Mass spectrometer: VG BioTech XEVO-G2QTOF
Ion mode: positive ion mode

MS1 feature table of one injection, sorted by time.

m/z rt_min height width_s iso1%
145.929 0.43 3.2e2 1 -
159.967 0.45 3.5e2 2 -
117.933 0.45 3.4e2 1 -
182.984 0.47 5.5e2 3 -
159.972 0.49 3.0e2 1 -
182.984 0.50 5.0e2 1 -
163.940 0.50 4.5e2 3 -
182.986 0.51 4.2e2 2 -
113.966 0.52 3.8e2 1 -
117.935 0.52 3.8e2 4 -
118.943 0.52 4.7e2 8 -
184.987 0.52 3.1e2 1 -
143.958 0.52 3.5e2 9 -
163.941 0.52 3.5e2 1 -
159.967 0.53 3.4e2 6 -
182.987 0.56 4.7e2 5 -
117.934 0.57 3.8e2 1 -
159.964 0.57 3.8e2 1 -
182.984 0.58 3.9e2 1 -
163.940 0.58 3.9e2 3 -
143.958 0.59 3.7e2 2 -
117.936 0.59 4.0e2 3 -
163.937 0.61 4.2e2 1 -
143.959 0.62 3.3e2 4 -
163.941 0.63 4.6e2 1 -
186.955 0.63 7.2e2 5 -
113.964 0.66 4.7e2 4 -
159.969 0.66 4.6e2 1 -
139.963 0.66 3.0e2 1 -
186.958 0.67 7.6e2 1 -
135.945 0.67 7.0e2 5 -
182.985 0.68 5.0e2 2 -
159.966 0.68 3.3e2 1 -
117.935 0.68 3.4e2 2 -
163.940 0.68 3.6e2 3 -
107.950 0.68 3.1e2 1 -
130.963 0.69 3.8e2 1 -
203.921 0.71 3.7e2 2 -
87.992 0.71 3.1e2 1 -
410.920 0.72 8.0e2 1 -
411.921 0.72 7.8e2 1 -
298.937 0.72 4.1e2 1 -
450.910 0.72 5.6e2 0 -
298.947 0.72 5.5e2 1 -
584.894 0.73 4.9e2 1 -
255.943 0.73 3.0e2 2 -
699.872 0.73 3.0e2 1 -
612.893 0.73 6.0e2 0 -
498.905 0.73 5.7e2 1 -
470.923 0.73 3.7e2 1 -
644.876 0.73 3.2e2 2 -
243.999 0.73 6.4e2 3 -
243.005 0.73 5.2e2 1 -
468.923 0.73 3.2e2 1 -
610.896 0.73 7.0e2 2 -
497.912 0.73 6.7e2 1 -
271.947 0.73 5.9e2 3 -
240.954 0.73 5.9e2 3 -
106.005 0.73 5.8e2 3 -
499.904 0.73 4.0e2 1 -
355.932 0.73 3.7e2 1 -
469.916 0.73 3.5e2 3 -
498.909 0.74 7.6e2 3 50
386.924 0.74 8.4e2 1 32
228.969 0.74 6.7e2 3 -
613.889 0.74 5.2e2 2 -
497.918 0.74 4.2e2 1 -
288.957 0.74 6.5e2 3 -
527.902 0.74 5.7e2 3 -
413.924 0.74 5.2e2 2 -
644.887 0.74 3.9e2 3 -
337.969 0.74 3.5e2 1 -
100.025 0.74 3.5e2 3 -
185.962 0.74 6.8e2 3 -
242.999 0.74 6.7e2 1 -
643.874 0.74 6.1e2 2 -
355.936 0.74 5.2e2 2 -
470.915 0.74 5.2e2 2 -
868.853 0.74 4.6e2 1 -
726.867 0.74 3.8e2 2 -
612.888 0.74 8.5e2 3 -
584.893 0.74 8.0e2 1 -
160.993 0.74 4.8e2 3 -
697.872 0.74 4.1e2 1 -
538.888 0.74 3.2e2 1 -
265.017 0.75 7.7e2 4 -
66.019 0.75 7.0e2 1 -
356.932 0.75 6.4e2 3 26
316.953 0.75 5.0e2 2 -
754.869 0.75 4.3e2 2 -
297.948 0.75 4.3e2 1 -
755.862 0.75 3.6e2 2 -
614.891 0.75 3.5e2 1 -
450.903 0.75 8.1e2 4 -
583.895 0.75 7.4e2 2 -
611.894 0.75 6.4e2 1 -
82.014 0.75 8.5e2 3 -
272.947 0.75 4.6e2 2 -
868.841 0.75 3.5e2 1 54
451.907 0.75 7.0e2 1 -
585.906 0.75 3.1e2 1 -
287.961 0.75 5.8e2 3 -
415.873 0.75 4.6e2 1 -
74.032 0.75 3.2e2 2 -
204.971 0.76 8.3e2 2 -
227.986 0.76 6.6e2 3 -
354.933 0.76 8.4e2 3 -
386.930 0.76 7.9e2 1 -
298.942 0.76 7.3e2 1 -
453.902 0.76 4.6e2 2 -
611.905 0.76 3.6e2 1 -
614.883 0.76 3.3e2 1 -
583.898 0.76 5.4e2 1 -
584.901 0.76 5.2e2 2 -
423.960 0.76 3.1e2 2 -
586.891 0.76 3.1e2 1 -
582.895 0.76 7.4e2 3 -
82.537 0.76 7.2e2 4 -
497.910 0.76 6.5e2 2 -
527.910 0.76 5.7e2 2 -
141.958 0.76 3.8e2 2 -
315.950 0.76 3.7e2 1 -
220.984 0.76 7.0e2 1 -
107.001 0.76 6.3e2 3 -
413.872 0.76 6.1e2 2 -
263.934 0.76 3.3e2 1 -
454.902 0.76 3.0e2 3 -
309.979 0.76 3.0e2 3 -
315.959 0.76 3.0e2 1 -
452.898 0.77 6.7e2 1 -
611.888 0.77 5.0e2 1 -
149.954 0.77 3.9e2 1 -
528.904 0.77 3.6e2 2 -
866.849 0.77 3.2e2 1 -
314.954 0.77 8.1e2 4 -
451.896 0.77 3.1e2 1 -
271.945 0.77 4.3e2 1 -
123.041 0.77 3.9e2 1 -
231.926 0.77 3.4e2 1 -
610.879 0.77 3.1e2 1 -
316.953 0.77 3.1e2 1 -
499.916 0.77 3.0e2 1 41
271.949 0.77 3.9e2 1 -
698.869 0.77 3.4e2 1 -
272.946 0.77 3.0e2 1 -
386.924 0.78 7.1e2 1 -
204.969 0.78 4.6e2 1 -
287.966 0.78 3.6e2 1 -
436.843 0.79 4.9e2 1 -
434.849 0.79 7.5e2 1 -
436.866 0.79 5.1e2 1 -
522.820 0.79 3.6e2 1 -
237.906 0.79 6.8e2 1 -
406.853 0.79 4.0e2 1 -
521.801 0.79 3.8e2 0 -
686.736 0.79 3.6e2 1 -
686.725 0.80 3.1e2 1 -
688.738 0.80 3.1e2 1 -
405.826 0.80 3.0e2 2 -
324.863 0.80 7.5e2 1 -
574.751 0.80 7.0e2 1 -
824.628 0.80 4.6e2 2 -
940.604 0.80 3.4e2 1 -
1078.528 0.80 3.4e2 1 -
740.657 0.80 3.3e2 1 -
492.790 0.80 4.4e2 1 -
910.588 0.80 4.4e2 1 -
826.627 0.80 3.3e2 1 -
740.675 0.80 7.3e2 1 23
994.559 0.80 3.7e2 1 -
406.816 0.80 3.7e2 1 -
489.784 0.80 3.3e2 1 -
908.596 0.80 4.0e2 1 -
826.643 0.80 3.3e2 1 -
910.603 0.81 4.1e2 1 -
936.571 0.81 3.7e2 1 53
442.797 0.81 3.4e2 1 -
882.577 0.81 3.4e2 1 -
966.558 0.81 3.1e2 1 -
1300.369 0.81 5.3e2 1 -
1214.430 0.81 4.7e2 1 -
740.690 0.81 4.8e2 1 -
123.927 0.81 3.9e2 2 -
1382.347 0.81 3.5e2 2 -
1076.516 0.81 3.3e2 1 -
1104.497 0.81 3.2e2 2 -
962.559 0.81 5.0e2 1 -
545.733 0.81 3.7e2 1 -
1063.501 0.81 3.3e2 1 -
794.601 0.81 6.7e2 1 -
1218.434 0.81 4.0e2 1 -
1468.331 0.81 3.8e2 1 -
1189.446 0.81 3.2e2 1 -
1384.371 0.81 3.1e2 1 -
794.635 0.82 8.0e2 1 -
1175.459 0.82 3.0e2 1 -
1090.490 0.82 8.1e2 1 -
922.554 0.82 6.8e2 2 46
1089.486 0.82 6.5e2 1 -
1342.367 0.82 5.4e2 1 -
293.846 0.82 5.4e2 2 -
966.534 0.82 4.8e2 1 -
1177.435 0.82 3.3e2 1 -
1469.296 0.82 3.0e2 1 116
1130.443 0.82 6.4e2 1 -
1004.528 0.82 5.7e2 1 -
1257.398 0.82 5.2e2 1 72
1217.402 0.82 4.7e2 1 75
1133.432 0.82 4.3e2 1 -
1385.349 0.82 3.8e2 1 89
964.518 0.82 8.5e2 1 -
1130.464 0.82 8.0e2 1 100
1258.411 0.82 7.6e2 1 -
1215.431 0.82 7.2e2 1 119
1173.453 0.82 6.8e2 2 87
630.705 0.82 4.2e2 1 -
882.560 0.82 3.8e2 1 -
880.592 0.82 7.9e2 1 -
1048.533 0.82 5.9e2 1 -
965.536 0.82 5.8e2 1 -
966.523 0.82 4.8e2 1 -
798.615 0.82 4.7e2 2 -
1214.418 0.82 4.5e2 1 -
1050.479 0.82 4.5e2 1 -
920.552 0.82 3.7e2 1 -
1382.364 0.82 3.5e2 1 59
1466.328 0.82 3.2e2 2 -
1090.477 0.83 5.7e2 2 78
921.559 0.83 5.1e2 1 -
1046.530 0.83 4.8e2 1 -
1260.410 0.83 3.3e2 1 69
921.569 0.83 5.9e2 1 -
1050.499 0.83 5.3e2 1 -
1302.371 0.83 4.7e2 1 -
1217.426 0.83 4.3e2 2 -
1298.381 0.83 3.8e2 1 -
543.755 0.83 3.3e2 1 -
1426.338 0.83 3.1e2 1 -
1046.486 0.83 8.3e2 1 -
882.579 0.83 6.3e2 1 -
1216.395 0.83 4.6e2 1 -
1342.347 0.83 4.3e2 1 65
548.691 0.83 3.7e2 1 -
1219.418 0.83 3.6e2 1 42
1006.502 0.83 3.1e2 1 -
214.049 0.83 7.7e2 1 -
716.607 0.83 3.3e2 1 -
410.990 0.83 3.0e2 1 -
571.767 0.84 7.2e2 1 -
786.580 0.84 3.7e2 1 -
634.649 0.84 3.0e2 1 -
282.812 0.84 7.9e2 1 -
450.739 0.84 7.8e2 1 -
601.768 0.84 7.3e2 1 -
296.805 0.84 7.0e2 1 -
487.803 0.84 6.8e2 1 -
265.918 0.84 6.1e2 1 -
794.597 0.84 4.6e2 1 -
489.793 0.84 3.4e2 1 -
499.808 0.84 3.4e2 1 -
487.797 0.84 7.1e2 1 -
464.725 0.84 5.9e2 1 -
548.698 0.84 3.7e2 1 -
583.764 0.84 8.2e2 1 -
571.758 0.84 6.3e2 1 -
536.703 0.84 4.7e2 1 -
618.667 0.84 4.1e2 1 -
573.755 0.84 3.6e2 2 -
642.797 0.84 6.3e2 1 -
583.753 0.84 5.1e2 1 -
333.874 0.84 4.2e2 1 -
585.778 0.84 3.5e2 0 -
558.833 0.84 3.1e2 1 -
265.924 0.84 8.2e2 1 -
196.855 0.84 4.9e2 1 -
153.950 0.84 3.8e2 1 -
575.724 0.84 3.1e2 1 -
211.085 0.85 7.6e2 2 -
524.675 0.85 5.9e2 0 -
249.928 0.85 3.7e2 1 -
591.733 0.85 3.0e2 1 -
183.960 0.85 7.0e2 1 -
522.674 0.85 4.6e2 1 -
392.912 0.85 3.4e2 1 -
333.894 0.85 6.2e2 0 -
345.891 0.85 5.1e2 1 -
210.970 0.85 3.4e2 1 -
339.852 0.85 3.1e2 1 -
272.787 0.85 3.2e2 1 -
383.852 0.85 5.8e2 1 -
432.918 0.86 4.6e2 1 -
421.797 0.86 4.0e2 1 -
418.907 0.86 3.5e2 1 -
222.030 0.86 5.8e2 1 -
116.033 0.86 5.2e2 1 -
187.030 0.86 4.4e2 1 -
263.927 0.86 4.4e2 1 -
380.062 0.86 3.1e2 1 -
385.839 0.86 4.4e2 1 -
140.071 0.86 4.3e2 1 -
337.858 0.86 3.7e2 1 -
286.140 0.86 7.5e2 1 -
296.066 0.86 5.0e2 2 -
158.085 0.86 4.7e2 0 -
410.987 0.86 3.1e2 2 -
125.060 0.86 5.0e2 2 -
106.050 0.86 4.9e2 2 -
394.974 0.86 4.5e2 1 23
161.096 0.86 4.2e2 1 -
373.028 0.87 4.7e2 2 -
133.061 0.87 4.6e2 1 -
222.033 0.87 3.6e2 1 -
176.892 0.87 3.3e2 1 -
168.007 0.87 3.1e2 1 -
211.955 0.87 3.0e2 2 -
348.774 0.87 6.7e2 1 -
88.040 0.87 5.9e2 1 -
131.035 0.87 4.5e2 1 -
383.081 0.87 5.3e2 1 -
357.025 0.87 4.3e2 1 -
81.034 0.87 3.1e2 2 -
399.145 0.88 6.8e2 2 25
382.081 0.88 6.2e2 2 -
310.825 0.88 4.2e2 1 -
291.129 0.88 3.4e2 2 -
298.996 0.88 6.3e2 1 -
181.074 0.88 3.1e2 1 -
124.076 0.88 4.8e2 2 -
225.971 0.88 4.0e2 1 -
176.105 0.88 6.6e2 1 -
109.028 0.88 3.3e2 2 -
131.050 0.89 7.2e2 1 -
181.070 0.89 3.4e2 2 -
357.251 0.89 5.5e2 1 -
173.022 0.90 5.4e2 2 -
335.071 0.90 4.2e2 2 -
173.019 0.90 6.8e2 1 -
212.852 0.90 3.0e2 1 -
85.028 0.91 3.3e2 1 -
128.950 0.91 3.1e2 2 -
158.962 0.92 4.8e2 2 -
285.010 0.92 3.2e2 1 -
141.960 0.92 3.4e2 1 -
302.031 0.92 7.6e2 1 -
202.952 0.92 4.2e2 1 -
353.089 0.92 3.9e2 1 -
302.025 0.92 5.4e2 2 -
231.029 0.93 5.9e2 1 -
120.065 0.93 5.5e2 1 -
225.014 0.94 3.9e2 1 -
149.067 0.94 4.9e2 1 -
335.979 0.94 4.8e2 1 -
517.001 0.94 3.7e2 1 -
836.115 0.94 3.1e2 1 -
247.060 0.94 7.4e2 1 -
190.104 0.94 5.7e2 1 17
335.073 0.94 4.1e2 1 -
83.051 0.94 3.7e2 1 -
109.028 0.94 7.2e2 3 -
712.201 0.94 6.0e2 1 -
294.007 0.94 5.2e2 0 -
783.223 0.94 3.5e2 2 -
174.040 0.94 8.1e2 2 -
205.118 0.94 3.7e2 1 -
836.133 0.95 7.2e2 2 -
289.056 0.95 3.6e2 2 -
271.081 0.95 3.3e2 2 -
525.174 0.95 3.3e2 1 -
476.167 0.95 8.5e2 2 -
143.034 0.95 8.2e2 4 -
441.105 0.95 7.1e2 1 -
147.077 0.95 7.0e2 1 -
247.056 0.95 6.4e2 1 -
410.015 0.95 6.3e2 1 -
558.088 0.95 6.1e2 1 -
231.026 0.95 5.1e2 2 -
131.034 0.95 4.3e2 2 -
175.061 0.95 3.7e2 3 -
365.105 0.95 3.2e2 1 -
505.180 0.95 3.1e2 1 -
542.149 0.95 3.0e2 1 34
279.047 0.95 8.2e2 3 -
739.156 0.95 7.8e2 2 -
343.124 0.95 7.5e2 2 26
163.060 0.95 7.5e2 3 -
99.044 0.95 6.7e2 2 -
121.029 0.95 4.5e2 2 -
294.000 0.95 4.2e2 1 -
542.142 0.95 4.1e2 1 -
176.094 0.95 3.7e2 1 -
101.060 0.95 3.0e2 1 -
124.039 0.95 7.1e2 3 -
289.093 0.95 6.1e2 2 -
335.074 0.95 5.9e2 3 -
113.023 0.95 5.4e2 3 -
204.087 0.95 5.1e2 4 -
194.074 0.95 3.7e2 2 -
268.084 0.95 3.6e2 1 -
883.263 0.95 3.3e2 1 69
205.122 0.95 3.1e2 2 -
